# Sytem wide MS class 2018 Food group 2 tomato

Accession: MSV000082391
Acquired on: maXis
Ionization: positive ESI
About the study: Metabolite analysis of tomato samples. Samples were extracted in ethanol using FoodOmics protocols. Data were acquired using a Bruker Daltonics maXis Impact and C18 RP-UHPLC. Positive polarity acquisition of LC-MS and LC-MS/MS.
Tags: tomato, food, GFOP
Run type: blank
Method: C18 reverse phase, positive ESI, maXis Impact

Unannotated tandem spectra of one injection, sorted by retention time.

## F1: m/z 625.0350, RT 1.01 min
- 475.9943,31
- 477.9887,50
- 540.0058,129
- 558.0154,46
- 622.0292,999
- 623.0315,179

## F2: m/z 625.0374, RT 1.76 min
- 475.9945,30
- 477.9899,52
- 540.0063,122
- 558.0161,40
- 622.0289,999
- 623.0317,176

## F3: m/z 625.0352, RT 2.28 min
- 477.9894,44
- 540.0056,115
- 558.0164,44
- 622.0286,999
- 623.0319,167

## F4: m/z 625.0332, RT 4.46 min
- 477.9890,47
- 540.0062,115
- 558.0157,42
- 622.0287,999
- 623.0310,182

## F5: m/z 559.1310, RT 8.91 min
- 559.1293,999
- 559.4190,158

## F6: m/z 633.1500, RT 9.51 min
- 285.0076,18
- 633.1503,999

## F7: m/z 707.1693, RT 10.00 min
- 200.9552,24
- 704.6158,28
- 707.1694,999

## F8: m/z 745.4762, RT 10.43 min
- 148.9978,622
- 195.0023,91
- 301.2126,88
- 317.8831,68
- 325.2134,124
- 465.2347,91
- 467.2550,101
- 468.2552,51
- 489.2327,104
- 597.4933,57
- 599.5120,84
- 601.5219,193
- 619.4709,260
- 620.4689,68
- 621.4832,253
- 622.4868,134
- 742.4501,105
- 743.4587,296
- 745.4767,999

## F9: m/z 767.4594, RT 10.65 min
- 170.9815,95
- 323.1966,96
- 325.2129,105
- 465.2328,104
- 487.2245,53
- 489.2354,117
- 490.2380,39
- 767.4612,999

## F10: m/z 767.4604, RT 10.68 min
- 170.9782,96
- 226.9529,53
- 323.1979,74
- 325.2119,88
- 465.2373,37
- 466.2408,33
- 467.2534,85
- 468.2573,33
- 487.2206,84
- 488.2285,42
- 489.2354,94
- 765.4720,35
- 765.5262,44
- 767.4587,999

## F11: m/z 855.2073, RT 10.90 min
- 226.9502,43
- 855.2062,999

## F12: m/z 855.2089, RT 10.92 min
- 223.0652,68
- 226.9411,45
- 355.0710,53
- 855.2089,999

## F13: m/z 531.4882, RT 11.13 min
- 90.9785,36
- 158.9653,126
- 226.9529,75
- 531.4885,999

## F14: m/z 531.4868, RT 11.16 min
- 90.9774,71
- 158.9650,164
- 195.9700,63
- 226.9507,84
- 368.9536,39
- 531.4869,999

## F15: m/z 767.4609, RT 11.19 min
- 158.9662,67
- 170.9794,66
- 216.9279,45
- 226.9533,141
- 317.8747,55
- 323.1959,125
- 325.2137,158
- 326.2144,40
- 465.2425,82
- 467.2511,84
- 487.2285,70
- 489.2365,49
- 765.1581,162
- 767.4583,999

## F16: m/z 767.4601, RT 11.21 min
- 158.9652,34
- 216.9230,36
- 226.9510,63
- 317.8792,45
- 323.1953,91
- 325.2137,80
- 465.2373,80
- 466.2411,29
- 467.2525,63
- 487.2153,83
- 489.2362,106
- 765.1565,139
- 767.4595,999

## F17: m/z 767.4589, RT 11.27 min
- 158.9645,49
- 170.9805,40
- 200.9552,48
- 226.9497,112
- 295.8923,41
- 317.8753,58
- 323.1942,44
- 325.2134,81
- 465.2333,50
- 466.2415,63
- 467.2563,64
- 487.2171,86
- 489.2378,65
- 765.1484,84
- 767.4598,999

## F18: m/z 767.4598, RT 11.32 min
- 158.9618,49
- 170.9811,52
- 226.9523,185
- 227.9564,50
- 323.2060,47
- 325.2123,126
- 368.9562,49
- 465.2378,55
- 487.2193,164
- 488.2299,51
- 489.2346,81
- 765.5273,69
- 767.4619,999

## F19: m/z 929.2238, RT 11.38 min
- 158.9724,62
- 226.9503,95
- 355.0690,78
- 929.2276,999

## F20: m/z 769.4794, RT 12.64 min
- 90.9777,35
- 158.9677,44
- 170.9807,42
- 226.9537,132
- 325.2127,137
- 326.2202,35
- 467.2547,184
- 468.2537,42
- 489.2416,157
- 490.2404,54
- 744.8276,38
- 767.4671,100
- 769.4791,999

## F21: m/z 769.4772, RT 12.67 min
- 158.9635,32
- 170.9802,59
- 226.9528,99
- 317.8786,43
- 325.2101,135
- 326.2158,29
- 467.2543,164
- 468.2608,35
- 489.2369,125
- 490.2394,41
- 767.4579,82
- 769.4756,999

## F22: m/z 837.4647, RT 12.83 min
- 226.9497,100
- 325.2111,59
- 467.2517,71
- 489.2417,44
- 769.4752,999
- 770.4788,474
- 771.4852,105
- 772.4922,42

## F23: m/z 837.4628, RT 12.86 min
- 226.9521,147
- 325.2132,104
- 467.2603,62
- 489.2423,47
- 767.4608,42
- 768.4693,44
- 769.4783,999
- 770.4854,516
- 771.4841,143
- 772.4835,38

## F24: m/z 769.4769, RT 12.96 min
- 158.9674,23
- 170.9812,38
- 226.9529,32
- 317.8784,18
- 325.2135,163
- 326.2129,22
- 362.9245,17
- 433.2061,13
- 467.2526,88
- 468.2585,28
- 469.2596,11
- 489.2348,163
- 490.2388,43
- 767.4558,19
- 769.4752,999

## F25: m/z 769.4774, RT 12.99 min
- 158.9683,12
- 170.9807,62
- 226.9547,57
- 325.2116,167
- 326.2173,46
- 433.2078,16
- 467.2522,146
- 468.2558,43
- 489.2374,108
- 490.2397,42
- 767.4673,27
- 769.4777,999

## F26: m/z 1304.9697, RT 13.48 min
- 622.0267,47
- 681.9602,43
- 701.9612,999
- 702.9593,125
- 703.9586,442
- 704.9611,51
- 711.9531,92
- 713.9506,40
- 1304.9644,121

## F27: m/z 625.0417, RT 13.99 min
- 393.9700,30
- 477.9896,52
- 540.0060,125
- 558.0157,48
- 622.0291,999
- 623.0317,172
